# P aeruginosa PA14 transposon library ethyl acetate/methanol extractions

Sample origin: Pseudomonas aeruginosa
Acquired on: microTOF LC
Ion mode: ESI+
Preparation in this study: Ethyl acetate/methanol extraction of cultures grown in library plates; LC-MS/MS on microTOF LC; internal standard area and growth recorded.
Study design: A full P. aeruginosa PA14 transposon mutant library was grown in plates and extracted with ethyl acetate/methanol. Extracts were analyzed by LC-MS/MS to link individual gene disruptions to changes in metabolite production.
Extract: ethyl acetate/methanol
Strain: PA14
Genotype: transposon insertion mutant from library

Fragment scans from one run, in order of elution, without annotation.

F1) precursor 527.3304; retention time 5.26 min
81.071 Th, 17;
95.087 Th, 15;
111.119 Th, 16;
125.014 Th, 21;
127.039 Th, 24;
169.048 Th, 55;
183.099 Th, 18;
187.057 Th, 90;
193.126 Th, 18;
203.029 Th, 15;
211.132 Th, 372;
212.140 Th, 89;
213.138 Th, 16;
229.145 Th, 32;
263.101 Th, 22;
299.098 Th, 18;
301.141 Th, 19;
312.192 Th, 17;
357.188 Th, 524;
358.197 Th, 80;
359.182 Th, 18;
381.263 Th, 642;
382.263 Th, 192;
383.269 Th, 30;
391.177 Th, 19;
454.888 Th, 24;
525.491 Th, 21;
527.323 Th, 999

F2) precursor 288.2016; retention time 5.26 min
106.091 Th, 84;
117.069 Th, 86;
129.065 Th, 113;
130.062 Th, 81;
146.056 Th, 245;
147.068 Th, 75;
159.065 Th, 73;
161.045 Th, 92;
162.049 Th, 59;
168.085 Th, 89;
172.075 Th, 57;
174.053 Th, 186;
175.062 Th, 504;
176.067 Th, 102;
183.073 Th, 59;
186.053 Th, 999;
187.062 Th, 94;
188.075 Th, 342;
189.072 Th, 75;
198.091 Th, 73;
200.070 Th, 84;
201.072 Th, 116;
202.089 Th, 116;
216.103 Th, 57;
245.178 Th, 97;
286.182 Th, 889

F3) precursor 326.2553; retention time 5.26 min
156.084 Th, 194;
158.058 Th, 333;
159.069 Th, 784;
160.092 Th, 243;
170.099 Th, 139;
171.999 Th, 215;
172.076 Th, 999;
173.081 Th, 194;
180.076 Th, 153;
184.079 Th, 402;
186.090 Th, 187;
198.083 Th, 264;
209.114 Th, 173;
215.130 Th, 312;
224.122 Th, 194;
255.883 Th, 187;
324.237 Th, 992

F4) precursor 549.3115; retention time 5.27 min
104.991 Th, 63;
125.056 Th, 71;
143.099 Th, 101;
149.015 Th, 85;
156.084 Th, 63;
172.066 Th, 61;
215.092 Th, 56;
233.111 Th, 101;
234.127 Th, 89;
379.171 Th, 999;
380.178 Th, 327;
382.140 Th, 49

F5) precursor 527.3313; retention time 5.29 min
169.046 Th, 130;
187.058 Th, 61;
207.015 Th, 20;
211.131 Th, 767;
212.135 Th, 109;
287.116 Th, 22;
357.189 Th, 850;
358.194 Th, 126;
359.191 Th, 27;
381.263 Th, 999;
382.264 Th, 191;
383.267 Th, 43;
453.299 Th, 21

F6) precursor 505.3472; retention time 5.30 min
83.086 Th, 23;
85.027 Th, 21;
95.085 Th, 24;
97.069 Th, 34;
107.085 Th, 33;
109.102 Th, 38;
111.112 Th, 30;
135.117 Th, 285;
136.124 Th, 26;
153.127 Th, 999;
154.131 Th, 98;
171.138 Th, 519;
172.139 Th, 62;
189.155 Th, 33

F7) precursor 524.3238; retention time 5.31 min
135.116 Th, 24;
147.061 Th, 29;
153.129 Th, 105;
169.049 Th, 83;
171.138 Th, 41;
180.983 Th, 23;
185.080 Th, 26;
187.058 Th, 88;
211.132 Th, 569;
212.130 Th, 36;
214.093 Th, 33;
221.035 Th, 28;
227.097 Th, 28;
253.157 Th, 27;
288.187 Th, 31;
291.105 Th, 24;
355.206 Th, 26;
357.188 Th, 682;
365.175 Th, 31;
373.217 Th, 35;
375.207 Th, 24;
381.262 Th, 999;
382.260 Th, 57;
391.177 Th, 26;
415.225 Th, 78;
423.273 Th, 33;
423.842 Th, 38;
433.243 Th, 26

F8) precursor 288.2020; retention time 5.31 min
145.050 Th, 51;
146.053 Th, 41;
148.073 Th, 34;
160.035 Th, 40;
175.062 Th, 353;
176.069 Th, 88;
177.069 Th, 37;
186.054 Th, 254;
187.058 Th, 72;
188.071 Th, 102;
189.081 Th, 45;
190.067 Th, 23;
198.091 Th, 50;
199.989 Th, 31;
200.061 Th, 38;
201.082 Th, 48;
202.092 Th, 69;
242.114 Th, 27;
260.163 Th, 33;
269.226 Th, 54;
284.691 Th, 28;
286.180 Th, 354;
288.198 Th, 999

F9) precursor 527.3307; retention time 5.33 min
71.054 Th, 14;
158.980 Th, 14;
169.050 Th, 36;
187.056 Th, 74;
211.131 Th, 399;
212.132 Th, 44;
214.093 Th, 16;
250.144 Th, 14;
258.151 Th, 15;
270.073 Th, 14;
357.071 Th, 16;
357.190 Th, 454;
358.193 Th, 69;
381.262 Th, 670;
382.266 Th, 131;
383.268 Th, 23;
527.323 Th, 999

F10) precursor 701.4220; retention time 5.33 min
169.044 Th, 46;
221.155 Th, 85;
239.171 Th, 67;
244.959 Th, 57;
245.039 Th, 76;
290.931 Th, 44;
315.111 Th, 340;
316.110 Th, 147;
333.120 Th, 315;
357.191 Th, 80;
409.295 Th, 285;
410.297 Th, 126;
411.279 Th, 51;
503.260 Th, 329;
504.245 Th, 99;
507.743 Th, 48;
531.278 Th, 113;
532.278 Th, 64;
553.335 Th, 62;
555.347 Th, 202;
556.364 Th, 55;
558.415 Th, 55;
701.412 Th, 999

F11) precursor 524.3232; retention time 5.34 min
169.047 Th, 97;
171.136 Th, 112;
178.139 Th, 58;
183.108 Th, 61;
191.023 Th, 61;
211.131 Th, 519;
212.100 Th, 61;
301.130 Th, 68;
326.313 Th, 56;
338.012 Th, 85;
355.146 Th, 58;
356.838 Th, 44;
357.192 Th, 948;
363.262 Th, 88;
381.263 Th, 999;
382.269 Th, 124;
409.194 Th, 73;
455.282 Th, 68

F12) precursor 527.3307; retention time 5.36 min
85.030 Th, 64;
153.128 Th, 46;
183.099 Th, 39;
187.058 Th, 101;
188.066 Th, 37;
211.130 Th, 570;
234.137 Th, 48;
247.119 Th, 37;
247.219 Th, 48;
255.230 Th, 55;
261.161 Th, 69;
263.049 Th, 66;
270.200 Th, 50;
312.328 Th, 59;
313.093 Th, 55;
316.191 Th, 39;
357.191 Th, 497;
358.196 Th, 128;
359.222 Th, 43;
363.265 Th, 35;
368.226 Th, 59;
381.262 Th, 850;
382.267 Th, 137;
383.270 Th, 41;
398.180 Th, 48;
409.800 Th, 64;
510.318 Th, 37;
527.323 Th, 999

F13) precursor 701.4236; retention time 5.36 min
169.050 Th, 140;
208.064 Th, 66;
211.135 Th, 255;
212.142 Th, 140;
226.946 Th, 91;
288.187 Th, 70;
315.107 Th, 719;
316.123 Th, 98;
331.063 Th, 70;
333.115 Th, 241;
335.123 Th, 140;
344.003 Th, 101;
357.187 Th, 157;
409.295 Th, 999;
410.298 Th, 307;
411.304 Th, 154;
503.245 Th, 618;
531.278 Th, 73;
531.955 Th, 66;
551.224 Th, 143;
555.350 Th, 311;
556.351 Th, 311;
571.308 Th, 73;
583.330 Th, 66;
697.605 Th, 77

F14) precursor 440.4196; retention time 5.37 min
85.068 Th, 65;
102.092 Th, 90;
123.118 Th, 75;
128.111 Th, 49;
282.276 Th, 52;
283.260 Th, 274;
284.261 Th, 199;
285.272 Th, 57;
300.293 Th, 54;
301.296 Th, 93;
340.321 Th, 999;
341.101 Th, 62;
341.326 Th, 209;
366.333 Th, 52;
384.349 Th, 49;
440.414 Th, 266

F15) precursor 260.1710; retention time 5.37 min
134.059 Th, 62;
146.065 Th, 57;
147.078 Th, 86;
159.045 Th, 65;
160.083 Th, 62;
175.061 Th, 697;
186.067 Th, 55;
188.075 Th, 120;
260.167 Th, 999

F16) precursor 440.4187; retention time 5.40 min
84.083 Th, 60;
102.095 Th, 87;
103.099 Th, 49;
183.142 Th, 78;
185.123 Th, 71;
187.114 Th, 93;
228.090 Th, 51;
283.262 Th, 687;
284.269 Th, 96;
285.262 Th, 69;
300.292 Th, 231;
301.299 Th, 47;
340.324 Th, 999;
341.348 Th, 62;
342.330 Th, 78;
366.345 Th, 56;
384.353 Th, 98;
396.008 Th, 91;
422.413 Th, 53;
438.307 Th, 56

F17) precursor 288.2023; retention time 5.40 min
147.068 Th, 221;
158.049 Th, 123;
162.053 Th, 257;
174.054 Th, 116;
175.059 Th, 796;
176.069 Th, 643;
186.056 Th, 999;
187.062 Th, 141;
188.070 Th, 410;
189.071 Th, 251;
190.082 Th, 184;
201.087 Th, 159;
202.086 Th, 147;
214.084 Th, 202;
240.134 Th, 116;
258.182 Th, 123;
278.168 Th, 221;
286.185 Th, 858

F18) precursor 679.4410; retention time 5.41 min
85.030 Th, 75;
95.087 Th, 120;
111.049 Th, 159;
115.071 Th, 72;
129.054 Th, 111;
135.118 Th, 287;
147.064 Th, 112;
153.128 Th, 595;
154.134 Th, 87;
157.056 Th, 121;
163.149 Th, 639;
164.149 Th, 142;
171.068 Th, 81;
171.139 Th, 839;
172.147 Th, 76;
181.158 Th, 574;
182.161 Th, 182;
183.066 Th, 109;
199.169 Th, 999;
200.173 Th, 206;
201.071 Th, 120;
217.180 Th, 99;
239.091 Th, 295;
257.102 Th, 154;
258.102 Th, 88;
275.109 Th, 153;
293.118 Th, 277;
369.301 Th, 81

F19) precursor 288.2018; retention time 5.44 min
130.070 Th, 54;
133.053 Th, 39;
145.050 Th, 44;
146.062 Th, 66;
147.073 Th, 88;
158.057 Th, 63;
159.069 Th, 60;
160.050 Th, 36;
174.062 Th, 41;
175.061 Th, 470;
176.069 Th, 42;
183.064 Th, 57;
184.083 Th, 47;
185.071 Th, 44;
186.054 Th, 355;
187.062 Th, 50;
188.068 Th, 29;
189.081 Th, 71;
190.081 Th, 42;
200.106 Th, 41;
201.072 Th, 45;
202.094 Th, 54;
286.183 Th, 397;
288.198 Th, 999

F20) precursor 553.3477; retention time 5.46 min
169.044 Th, 77;
179.153 Th, 83;
187.060 Th, 154;
189.160 Th, 77;
211.130 Th, 936;
212.129 Th, 83;
239.167 Th, 77;
263.132 Th, 71;
265.973 Th, 63;
268.171 Th, 102;
289.129 Th, 77;
309.203 Th, 80;
312.248 Th, 60;
326.947 Th, 88;
347.274 Th, 63;
357.188 Th, 999;
358.198 Th, 134;
359.194 Th, 85;
379.175 Th, 46;
385.200 Th, 120;
386.226 Th, 54;
407.278 Th, 544;
408.275 Th, 205;
409.295 Th, 111;
410.291 Th, 63

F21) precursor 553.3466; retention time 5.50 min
71.049 Th, 87;
163.146 Th, 53;
169.045 Th, 71;
187.061 Th, 85;
209.012 Th, 55;
210.064 Th, 50;
211.132 Th, 304;
212.134 Th, 92;
239.162 Th, 69;
240.164 Th, 71;
258.151 Th, 85;
269.205 Th, 69;
280.299 Th, 74;
292.760 Th, 77;
310.224 Th, 66;
315.704 Th, 92;
331.156 Th, 66;
340.195 Th, 71;
357.192 Th, 999;
358.191 Th, 82;
385.227 Th, 148;
396.389 Th, 90;
407.279 Th, 698;
408.278 Th, 288;
409.297 Th, 264;
410.304 Th, 61;
450.291 Th, 58;
553.340 Th, 919

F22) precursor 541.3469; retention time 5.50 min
84.083 Th, 150;
102.094 Th, 270;
123.118 Th, 266;
169.044 Th, 203;
187.051 Th, 97;
201.081 Th, 83;
211.132 Th, 186;
212.185 Th, 77;
225.147 Th, 266;
258.151 Th, 70;
270.934 Th, 73;
283.259 Th, 360;
286.199 Th, 77;
300.290 Th, 90;
327.132 Th, 80;
340.323 Th, 999;
341.329 Th, 256;
342.311 Th, 103;
357.194 Th, 186;
358.204 Th, 90;
366.326 Th, 103;
368.972 Th, 83;
371.201 Th, 176;
395.274 Th, 463;
396.284 Th, 233;
404.488 Th, 110;
539.346 Th, 90;
541.342 Th, 583

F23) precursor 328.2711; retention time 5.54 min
126.981 Th, 70;
159.071 Th, 165;
160.081 Th, 115;
168.076 Th, 170;
172.074 Th, 127;
184.072 Th, 220;
185.081 Th, 65;
186.095 Th, 65;
189.037 Th, 60;
209.086 Th, 70;
212.148 Th, 52;
214.130 Th, 52;
221.098 Th, 57;
235.093 Th, 72;
245.068 Th, 50;
249.096 Th, 47;
273.131 Th, 75;
326.249 Th, 742;
326.392 Th, 60;
328.267 Th, 999

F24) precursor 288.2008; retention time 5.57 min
128.053 Th, 47;
146.062 Th, 131;
147.068 Th, 45;
158.057 Th, 84;
175.063 Th, 344;
176.074 Th, 110;
184.075 Th, 52;
186.055 Th, 355;
187.062 Th, 56;
188.074 Th, 138;
189.081 Th, 58;
200.083 Th, 97;
202.140 Th, 71;
214.083 Th, 71;
260.193 Th, 43;
286.181 Th, 525;
288.202 Th, 999

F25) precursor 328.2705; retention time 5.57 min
147.061 Th, 70;
159.066 Th, 119;
160.075 Th, 70;
162.065 Th, 93;
173.021 Th, 59;
173.079 Th, 54;
175.056 Th, 132;
177.009 Th, 65;
184.079 Th, 62;
185.085 Th, 150;
198.095 Th, 108;
203.101 Th, 65;
221.136 Th, 59;
235.103 Th, 52;
271.122 Th, 67;
273.141 Th, 62;
295.164 Th, 70;
326.250 Th, 617;
328.266 Th, 999

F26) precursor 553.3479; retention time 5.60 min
71.054 Th, 28;
83.052 Th, 32;
169.048 Th, 115;
181.163 Th, 40;
185.010 Th, 28;
187.058 Th, 91;
193.126 Th, 24;
211.130 Th, 891;
212.134 Th, 88;
227.138 Th, 38;
229.137 Th, 28;
230.784 Th, 36;
239.165 Th, 39;
245.121 Th, 25;
269.100 Th, 25;
335.135 Th, 33;
357.190 Th, 834;
358.192 Th, 211;
359.196 Th, 66;
378.299 Th, 28;
383.200 Th, 28;
384.211 Th, 25;
407.107 Th, 30;
407.278 Th, 999;
408.281 Th, 146;
409.291 Th, 133;
441.247 Th, 24;
483.872 Th, 38

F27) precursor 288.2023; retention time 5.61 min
130.067 Th, 84;
147.068 Th, 236;
171.123 Th, 120;
175.063 Th, 999;
176.061 Th, 178;
186.057 Th, 585;
187.061 Th, 127;
188.070 Th, 94;
190.082 Th, 131;
200.058 Th, 76;
203.083 Th, 94;
227.100 Th, 94;
237.072 Th, 73;
286.180 Th, 777

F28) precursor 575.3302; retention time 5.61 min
149.022 Th, 38;
213.087 Th, 51;
215.092 Th, 30;
233.111 Th, 104;
288.197 Th, 49;
317.201 Th, 35;
375.898 Th, 39;
379.168 Th, 999;
379.813 Th, 36;
380.176 Th, 92;
381.163 Th, 25;
387.366 Th, 51;
407.206 Th, 62;
439.228 Th, 46;
572.328 Th, 30

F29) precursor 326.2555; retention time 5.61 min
159.067 Th, 770;
172.077 Th, 333;
184.078 Th, 459;
185.084 Th, 999;
186.088 Th, 163;
186.226 Th, 222;
198.087 Th, 215;
203.020 Th, 170;
221.102 Th, 281;
262.161 Th, 155;
265.837 Th, 185;
272.120 Th, 170;
289.145 Th, 170;
324.280 Th, 444

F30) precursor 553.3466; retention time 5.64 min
159.068 Th, 96;
163.138 Th, 92;
169.052 Th, 89;
187.060 Th, 142;
211.130 Th, 999;
212.130 Th, 102;
226.130 Th, 92;
226.945 Th, 92;
237.147 Th, 185;
239.165 Th, 231;
263.043 Th, 74;
287.170 Th, 83;
313.107 Th, 71;
354.337 Th, 89;
357.187 Th, 761;
357.978 Th, 43;
358.193 Th, 197;
383.208 Th, 185;
385.225 Th, 204;
386.237 Th, 222;
407.281 Th, 598;
408.281 Th, 364;
409.290 Th, 666;
410.288 Th, 148;
437.212 Th, 148;
465.787 Th, 108;
489.143 Th, 65;
494.274 Th, 74
